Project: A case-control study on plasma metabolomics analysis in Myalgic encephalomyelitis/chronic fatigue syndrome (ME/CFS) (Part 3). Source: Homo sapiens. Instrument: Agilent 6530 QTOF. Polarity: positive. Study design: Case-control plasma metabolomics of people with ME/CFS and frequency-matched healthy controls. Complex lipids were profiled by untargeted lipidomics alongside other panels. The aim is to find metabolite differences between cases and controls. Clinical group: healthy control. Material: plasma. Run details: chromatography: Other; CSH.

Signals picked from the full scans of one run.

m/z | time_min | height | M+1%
778.588 | 5.94 | 8.5e4 | 54
736.542 | 5.94 | 6.6e4 | 51
1342.922 | 5.94 | 5.9e4 | 95
680.480 | 5.94 | 4.4e4 | 50
685.434 | 5.94 | 2.2e4 | 47
1325.896 | 5.94 | 1.5e4 | 95
707.491 | 5.94 | 1.0e5 | 54
1214.978 | 5.95 | 1.7e4 | 101
552.534 | 5.99 | 2.5e5 | 40
534.523 | 5.99 | 9.0e4 | 40
574.515 | 5.99 | 2.2e4 | 41
639.638 | 5.99 | 6.4e4 | 48
653.654 | 5.99 | 3.1e4 | 50
796.619 | 6.00 | 6.2e4 | -
596.571 | 6.00 | 4.4e4 | 49
797.626 | 6.03 | 3.5e4 | -
822.636 | 6.04 | 1.5e4 | 65
753.562 | 6.07 | 3.8e4 | 31
800.616 | 6.07 | 1.5e4 | 53
838.631 | 6.09 | 5.1e4 | 58
759.637 | 6.09 | 3.6e5 | 50
772.620 | 6.12 | 2.5e4 | 51
781.617 | 6.13 | 1.4e4 | 67
762.603 | 6.16 | 7.5e4 | 44
811.668 | 6.19 | 3.3e5 | 54
785.652 | 6.19 | 3.1e5 | -
787.656 | 6.19 | 4.6e4 | -
568.564 | 6.19 | 2.0e4 | 41
833.651 | 6.19 | 1.5e4 | -
788.616 | 6.22 | 8.0e5 | 50
786.654 | 6.22 | 1.7e5 | -
1576.224 | 6.22 | 2.9e4 | 89
810.599 | 6.22 | 2.7e4 | -
846.668 | 6.22 | 1.9e4 | 67
684.202 | 6.23 | 3.4e4 | 65
838.632 | 6.25 | 1.7e4 | -
815.635 | 6.28 | 2.9e4 | 41
720.553 | 6.33 | 1.2e5 | 42
814.633 | 6.33 | 5.5e4 | -
550.627 | 6.33 | 9.1e4 | 42
610.540 | 6.38 | 4.4e4 | 39
694.633 | 6.38 | 2.4e4 | -
680.616 | 6.38 | 1.7e4 | 53
707.636 | 6.43 | 1.7e4 | 31
773.651 | 6.44 | 1.0e5 | 50
641.510 | 6.44 | 2.0e4 | -
720.647 | 6.45 | 4.3e4 | 44
663.565 | 6.45 | 2.6e4 | 48
636.555 | 6.46 | 9.1e4 | 50
706.633 | 6.46 | 2.9e4 | -
122.055 | 6.46 | 1.6e4 | -
652.670 | 6.55 | 3.9e4 | 48
799.668 | 6.56 | 8.9e4 | 54
666.684 | 6.57 | 2.0e4 | 48
565.565 | 6.57 | 1.9e4 | 40
425.196 | 6.61 | 2.9e4 | 18
439.212 | 6.64 | 2.3e4 | -
824.652 | 6.70 | 1.4e4 | 58
122.056 | 6.74 | 1.5e4 | -
813.683 | 6.76 | 4.4e5 | 55
835.665 | 6.76 | 2.3e4 | 50
475.413 | 6.77 | 1.4e4 | 43
590.548 | 6.77 | 1.4e4 | -
787.668 | 6.78 | 5.2e5 | 53
548.503 | 6.78 | 1.8e5 | 40
575.513 | 6.78 | 3.0e4 | 49
809.649 | 6.78 | 2.8e4 | 51
790.665 | 6.78 | 2.2e4 | -
618.581 | 6.79 | 3.2e4 | 49
604.565 | 6.79 | 1.5e4 | 45
632.596 | 6.81 | 4.4e4 | 50
758.221 | 6.84 | 2.5e4 | 66
696.649 | 6.92 | 3.3e4 | 52
682.633 | 6.92 | 2.4e4 | 48
613.558 | 6.92 | 2.0e4 | -
612.555 | 6.95 | 3.8e4 | -
827.698 | 6.96 | 2.0e4 | -
665.582 | 6.99 | 1.5e4 | 63
638.571 | 7.00 | 6.5e4 | 50
722.664 | 7.00 | 3.7e4 | 50
708.648 | 7.00 | 2.2e4 | -
122.059 | 7.07 | 1.5e4 | -
801.683 | 7.11 | 1.9e5 | 52
122.061 | 7.33 | 1.4e4 | -
832.240 | 7.45 | 1.5e4 | -
815.699 | 7.46 | 2.8e5 | 52
122.056 | 7.46 | 1.4e4 | -
833.241 | 7.46 | 1.4e4 | 85
536.436 | 7.49 | 6.7e4 | 45
647.458 | 7.59 | 5.3e4 | 46
622.612 | 7.70 | 4.4e4 | 47
604.601 | 7.71 | 1.5e4 | -
648.627 | 7.80 | 2.5e4 | 51
122.059 | 7.80 | 1.5e4 | -
906.258 | 7.95 | 1.4e4 | -
636.628 | 8.01 | 3.4e4 | 53
439.212 | 8.10 | 3.2e4 | -
540.468 | 8.14 | 2.0e4 | -
122.060 | 8.19 | 1.5e4 | -
425.196 | 8.22 | 3.8e4 | -
632.633 | 8.31 | 3.0e4 | 54
737.748 | 8.31 | 1.9e4 | 52
650.644 | 8.32 | 9.3e4 | 46
694.681 | 8.34 | 1.4e4 | -
536.436 | 8.35 | 1.2e5 | -
537.440 | 8.39 | 5.3e4 | -
226.211 | 8.50 | 3.5e4 | -
239.224 | 8.58 | 8.6e4 | -
122.057 | 8.59 | 1.5e4 | -
122.059 | 8.83 | 1.5e4 | -
225.208 | 8.91 | 2.3e5 | -
241.221 | 8.91 | 2.9e4 | -
211.193 | 8.99 | 2.4e5 | 15
227.205 | 8.99 | 8.1e4 | -
253.239 | 8.99 | 1.8e4 | -
240.227 | 8.99 | 1.6e4 | -
764.663 | 9.03 | 1.5e4 | 54
790.690 | 9.12 | 1.4e4 | -
816.706 | 9.17 | 2.5e4 | 59
918.753 | 9.26 | 2.3e4 | -
842.722 | 9.30 | 3.7e4 | 61
892.737 | 9.32 | 2.2e4 | 64
213.190 | 9.36 | 7.7e4 | -
894.753 | 9.39 | 1.0e5 | 65
964.828 | 9.40 | 3.1e4 | 69
880.718 | 9.40 | 2.4e4 | 63
978.846 | 9.40 | 1.7e4 | 73
919.756 | 9.41 | 1.6e4 | -
950.800 | 9.41 | 1.5e4 | 76
944.769 | 9.45 | 2.6e4 | 72
868.737 | 9.49 | 4.9e4 | 68
766.690 | 9.51 | 2.0e4 | 67
792.706 | 9.56 | 5.9e4 | 49
862.783 | 9.56 | 2.8e4 | 54
876.799 | 9.56 | 1.7e4 | 58
902.815 | 9.58 | 2.6e4 | -
818.723 | 9.61 | 1.0e5 | 62
888.800 | 9.61 | 4.5e4 | 61
903.819 | 9.61 | 1.8e4 | 30
965.835 | 9.66 | 1.5e4 | -
900.788 | 9.66 | 1.5e4 | -
844.739 | 9.66 | 2.1e5 | -
914.816 | 9.67 | 9.0e4 | 66
928.831 | 9.67 | 4.7e4 | 62
849.695 | 9.67 | 2.4e4 | 54
845.742 | 9.69 | 1.2e5 | 33
772.696 | 9.71 | 2.6e4 | 58
758.680 | 9.71 | 2.0e4 | 61
693.558 | 9.72 | 1.9e4 | -
870.755 | 9.76 | 4.1e5 | 64
940.833 | 9.76 | 1.4e5 | 72
688.603 | 9.76 | 1.3e5 | 56
369.350 | 9.76 | 5.4e4 | 33
875.711 | 9.76 | 4.2e4 | 68
899.777 | 9.76 | 2.9e4 | -
926.811 | 9.76 | 1.8e4 | -
956.854 | 9.76 | 1.5e4 | 32
938.814 | 9.76 | 1.4e4 | 55
896.771 | 9.78 | 3.3e5 | 72
901.730 | 9.78 | 3.5e4 | 64
926.791 | 9.78 | 1.9e4 | -
966.848 | 9.79 | 1.1e5 | 68
942.839 | 9.79 | 3.5e4 | -
954.847 | 9.80 | 5.9e4 | 65
980.864 | 9.80 | 4.3e4 | 75
920.771 | 9.80 | 1.8e5 | 68
925.739 | 9.80 | 2.1e4 | -
912.798 | 9.80 | 1.4e4 | -
990.849 | 9.82 | 4.8e4 | 70
1004.864 | 9.82 | 2.2e4 | 80
946.786 | 9.84 | 5.5e4 | 87
1016.864 | 9.84 | 1.5e4 | 79
832.739 | 9.85 | 1.5e4 | -
858.753 | 9.90 | 4.1e4 | 66
714.617 | 9.92 | 1.4e5 | 57
798.710 | 9.92 | 3.2e4 | 63
784.695 | 9.92 | 2.3e4 | 64
719.573 | 9.93 | 2.0e4 | -
768.706 | 9.95 | 2.2e4 | 51
884.768 | 9.95 | 2.0e4 | 84
794.723 | 9.98 | 1.0e5 | 56
864.799 | 9.98 | 5.2e4 | 59
992.862 | 9.98 | 5.0e4 | 75
878.814 | 9.98 | 2.1e4 | 65
1006.877 | 9.98 | 2.0e4 | 78
734.680 | 9.98 | 1.6e4 | 54
748.696 | 9.99 | 1.6e4 | 57
669.556 | 10.00 | 1.7e4 | -
664.602 | 10.01 | 1.1e5 | 51
927.742 | 10.01 | 2.3e4 | -
928.764 | 10.01 | 1.6e4 | -
896.769 | 10.02 | 2.7e5 | -
890.815 | 10.02 | 1.3e5 | 63
904.829 | 10.02 | 5.2e4 | 63
901.727 | 10.02 | 2.9e4 | -
820.738 | 10.03 | 4.1e5 | 62
825.693 | 10.03 | 4.0e4 | 59
849.762 | 10.05 | 4.9e4 | 20
916.831 | 10.05 | 2.7e5 | 69
930.845 | 10.05 | 9.5e4 | 67
